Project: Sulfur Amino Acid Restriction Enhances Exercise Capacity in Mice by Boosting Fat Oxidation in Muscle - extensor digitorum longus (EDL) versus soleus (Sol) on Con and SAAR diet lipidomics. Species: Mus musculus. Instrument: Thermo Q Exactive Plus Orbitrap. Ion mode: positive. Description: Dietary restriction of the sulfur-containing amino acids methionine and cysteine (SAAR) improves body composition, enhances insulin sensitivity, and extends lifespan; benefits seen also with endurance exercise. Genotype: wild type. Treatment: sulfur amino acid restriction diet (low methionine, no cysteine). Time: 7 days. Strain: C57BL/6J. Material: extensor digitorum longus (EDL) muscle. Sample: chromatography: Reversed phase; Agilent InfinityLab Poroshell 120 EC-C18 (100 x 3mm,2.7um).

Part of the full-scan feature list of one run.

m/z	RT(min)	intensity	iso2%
630.386	11.97	2.5e5	-
423.347	11.97	2.3e5	-
564.535	11.97	1.9e5	-
376.297	12.00	1.0e6	-
866.591	12.00	1.0e6	18
444.368	12.00	7.3e5	-
531.281	12.00	6.7e5	-
381.372	12.00	5.7e5	-
367.357	12.00	5.6e5	-
345.315	12.00	4.7e5	-
417.372	12.00	3.9e5	-
445.329	12.00	3.6e5	-
251.164	12.00	3.0e5	-
332.157	12.00	2.9e5	-
405.373	12.00	2.9e5	-
404.316	12.00	2.9e5	-
698.286	12.00	2.7e5	-
339.326	12.00	2.6e5	-
491.101	12.00	2.6e5	-
677.358	12.00	2.5e5	-
379.297	12.00	2.4e5	-
336.287	12.00	2.3e5	-
385.330	12.00	2.3e5	-
415.356	12.00	2.2e5	-
269.099	12.00	2.2e5	-
477.319	12.00	2.2e5	-
564.366	12.00	2.0e5	-
820.548	12.00	1.9e5	-
553.263	12.02	1.7e6	10
969.570	12.02	1.7e6	17
702.507	12.02	1.7e6	14
423.214	12.02	1.5e6	-
478.316	12.02	1.3e6	-
724.489	12.02	1.2e6	-
950.636	12.02	9.5e5	22
449.324	12.02	8.9e5	-
471.214	12.02	6.1e5	-
888.573	12.02	5.9e5	-
955.591	12.02	5.8e5	-
513.271	12.02	5.6e5	-
739.575	12.02	5.6e5	-
355.299	12.02	5.5e5	-
882.528	12.02	5.2e5	-
439.356	12.02	4.8e5	-
726.507	12.02	4.8e5	-
568.530	12.02	4.8e5	-
517.460	12.02	4.7e5	-
266.172	12.02	4.4e5	-
526.316	12.02	4.3e5	-
751.632	12.02	4.0e5	-
512.301	12.02	3.9e5	-
259.169	12.02	3.9e5	-
358.308	12.02	3.9e5	-
463.136	12.02	3.8e5	-
427.357	12.02	3.5e5	-
397.307	12.02	3.5e5	-
481.365	12.02	3.3e5	-
548.308	12.02	3.2e5	-
451.339	12.02	3.0e5	-
553.390	12.02	2.8e5	-
721.585	12.02	2.8e5	-
467.350	12.02	2.7e5	-
381.167	12.02	2.6e5	-
531.272	12.02	2.6e5	-
477.334	12.02	2.6e5	-
904.510	12.02	2.3e5	-
425.360	12.02	2.3e5	-
389.340	12.02	2.3e5	-
860.541	12.02	2.3e5	-
309.203	12.02	2.2e5	-
638.572	12.02	2.2e5	-
453.370	12.02	2.1e5	-
465.334	12.02	2.1e5	-
399.324	12.02	2.1e5	-
437.339	12.02	2.1e5	-
796.546	12.02	2.1e5	-
517.256	12.02	2.0e5	-
347.331	12.02	2.0e5	-
645.543	12.02	2.0e5	-
503.444	12.02	2.0e5	-
339.141	12.02	2.0e5	-
421.329	12.04	1.0e6	-
483.272	12.04	1.0e6	-
393.297	12.04	9.2e5	24
707.606	12.04	8.3e5	-
363.156	12.04	8.0e5	-
359.331	12.04	7.3e5	-
329.243	12.04	7.2e5	-
407.313	12.04	6.6e5	-
466.259	12.04	6.5e5	-
465.370	12.04	6.2e5	-
363.286	12.04	5.5e5	-
332.292	12.04	4.7e5	-
321.240	12.04	4.4e5	-
842.591	12.04	4.0e5	-
482.493	12.04	3.8e5	-
675.543	12.04	3.5e5	-
451.355	12.04	3.5e5	-
460.363	12.04	3.5e5	-
293.208	12.04	3.5e5	-
479.350	12.04	3.4e5	-
467.205	12.04	3.4e5	-
864.574	12.04	3.3e5	-
748.489	12.04	3.3e5	-
822.187	12.04	3.2e5	-
433.292	12.04	3.2e5	-
441.225	12.04	3.1e5	-
399.347	12.04	3.1e5	-
418.222	12.04	3.0e5	-
506.361	12.04	2.8e5	-
304.261	12.04	2.7e5	-
533.885	12.04	2.7e5	-
848.580	12.04	2.6e5	-
449.338	12.04	2.6e5	-
605.512	12.04	2.6e5	-
419.388	12.04	2.6e5	-
428.373	12.04	2.6e5	-
739.595	12.04	2.5e5	-
697.526	12.04	2.5e5	-
465.319	12.04	2.5e5	-
587.501	12.04	2.5e5	-
423.178	12.04	2.4e5	-
573.485	12.04	2.4e5	-
403.356	12.04	2.3e5	-
487.449	12.04	2.3e5	-
905.515	12.04	2.2e5	-
589.517	12.04	2.2e5	-
461.339	12.04	2.1e5	-
377.215	12.04	2.1e5	-
405.334	12.04	2.0e5	-
416.373	12.04	2.0e5	-
487.376	12.04	2.0e5	-
388.321	12.04	1.9e5	-
546.285	12.04	1.9e5	-
418.259	12.06	1.4e6	-
499.094	12.06	1.1e6	63
463.355	12.06	9.1e5	-
850.251	12.06	8.8e5	62
357.315	12.06	8.2e5	-
824.544	12.06	7.2e5	-
465.467	12.06	5.4e5	-
447.381	12.06	5.2e5	-
385.245	12.06	5.2e5	-
846.526	12.06	4.5e5	-
433.365	12.06	4.0e5	-
435.344	12.06	3.6e5	-
593.942	12.06	3.6e5	-
521.076	12.06	3.4e5	-
836.541	12.06	3.1e5	-
608.466	12.06	3.0e5	-
678.299	12.06	3.0e5	-
575.502	12.06	2.9e5	-
774.505	12.06	2.7e5	-
844.547	12.06	2.6e5	-
523.073	12.06	2.4e5	-
593.906	12.06	2.4e5	-
458.181	12.06	2.1e5	-
585.241	12.09	1.1e6	-
814.560	12.09	5.1e5	-
590.196	12.09	4.8e5	-
570.546	12.09	3.2e5	-
326.342	12.09	2.8e5	-
355.321	12.09	2.6e5	-
541.387	12.09	2.6e5	-
868.510	12.09	2.2e5	-
437.273	12.09	2.0e5	-
365.302	12.11	6.6e5	-
717.614	12.11	6.0e5	-
639.438	12.11	1.9e5	-
700.490	12.13	8.7e5	-
442.376	12.13	4.6e5	-
367.155	12.13	3.9e5	-
425.378	12.13	2.2e5	-
341.305	12.13	2.1e5	-
783.672	12.16	7.7e5	15
449.435	12.16	5.2e5	-
466.462	12.16	2.9e5	-
798.692	12.16	2.5e5	-
676.304	12.18	2.7e5	-
623.386	12.18	2.2e5	-
494.493	12.18	2.2e5	-
754.739	12.20	6.3e5	-
724.729	12.20	4.5e5	-
808.512	12.20	4.5e5	-
710.713	12.20	3.6e5	-
371.315	12.20	3.5e5	-
353.305	12.20	2.7e5	-
902.576	12.20	2.6e5	-
761.678	12.20	2.3e5	-
861.748	12.20	2.2e5	-
736.729	12.23	4.2e5	-
459.302	12.23	3.3e5	-
764.544	12.23	3.3e5	-
806.533	12.23	3.2e5	-
486.358	12.23	2.8e5	-
458.384	12.23	2.7e5	-
496.414	12.23	2.1e5	-
488.395	12.25	6.2e5	-
354.373	12.25	3.1e5	-
547.509	12.25	2.5e5	-
